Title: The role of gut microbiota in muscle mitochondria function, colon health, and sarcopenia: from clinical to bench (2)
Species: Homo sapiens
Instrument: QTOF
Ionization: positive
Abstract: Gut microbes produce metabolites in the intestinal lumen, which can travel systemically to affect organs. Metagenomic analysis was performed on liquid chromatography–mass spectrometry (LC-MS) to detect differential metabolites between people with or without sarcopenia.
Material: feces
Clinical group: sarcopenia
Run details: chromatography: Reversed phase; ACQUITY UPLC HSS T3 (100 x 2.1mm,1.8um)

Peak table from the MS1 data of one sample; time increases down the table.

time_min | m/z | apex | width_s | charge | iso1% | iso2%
5.62 | 722.4 | 3.8e2 | 7 | - | - | -
5.62 | 653.1 | 2.5e2 | 2 | - | - | -
5.63 | 780.3 | 1.1e3 | 3 | 1 | 46 | -
5.63 | 780.1 | 9.9e2 | 3 | 1 | 66 | -
5.63 | 720.3 | 8.9e2 | 7 | - | - | -
5.63 | 788.9 | 7.6e2 | 3 | 1 | 64 | -
5.63 | 130.0 | 7.4e2 | 4 | - | - | -
5.63 | 781.1 | 7.4e2 | 3 | - | - | -
5.63 | 770.5 | 7.4e2 | 3 | - | - | -
5.63 | 779.1 | 7.3e2 | 3 | 1 | 69 | -
5.63 | 969.6 | 6.3e2 | 2 | 1 | 87 | -
5.63 | 779.3 | 6.2e2 | 2 | - | - | -
5.63 | 969.9 | 5.5e2 | 2 | - | - | -
5.63 | 980.4 | 5.4e2 | 2 | 1 | 98 | -
5.63 | 788.1 | 5.2e2 | 2 | - | - | -
5.63 | 788.7 | 5.0e2 | 3 | 1 | 80 | -
5.63 | 972.3 | 4.6e2 | 2 | - | - | -
5.63 | 796.6 | 4.5e2 | 2 | - | - | -
5.63 | 780.9 | 4.3e2 | 2 | - | - | -
5.63 | 971.3 | 4.3e2 | 2 | - | - | -
5.63 | 780.7 | 4.2e2 | 2 | - | - | -
5.63 | 645.9 | 3.9e2 | 2 | - | - | -
5.63 | 980.9 | 3.6e2 | 2 | - | - | -
5.63 | 775.7 | 3.5e2 | 2 | - | - | -
5.63 | 654.0 | 3.4e2 | 2 | - | - | -
5.64 | 981.7 | 8.7e2 | 2 | 1 | 45 | -
5.64 | 981.9 | 7.9e2 | 3 | 1 | 64 | -
5.64 | 797.9 | 7.4e2 | 2 | 1 | 74 | -
5.64 | 789.1 | 6.7e2 | 3 | 1 | 72 | -
5.64 | 980.6 | 6.5e2 | 3 | 1 | 82 | -
5.64 | 982.1 | 6.3e2 | 2 | 1 | 80 | -
5.64 | 789.9 | 5.7e2 | 2 | - | - | -
5.64 | 797.5 | 5.3e2 | 2 | - | - | -
5.64 | 798.7 | 5.2e2 | 2 | - | - | -
5.64 | 991.4 | 4.6e2 | 2 | 1 | 93 | -
5.64 | 991.6 | 4.3e2 | 2 | 1 | 99 | -
5.64 | 660.4 | 3.7e2 | 2 | - | - | -
5.64 | 981.2 | 3.5e2 | 2 | - | - | -
5.64 | 488.3 | 3.4e2 | 6 | - | - | -
5.65 | 806.5 | 5.7e2 | 2 | 1 | 69 | -
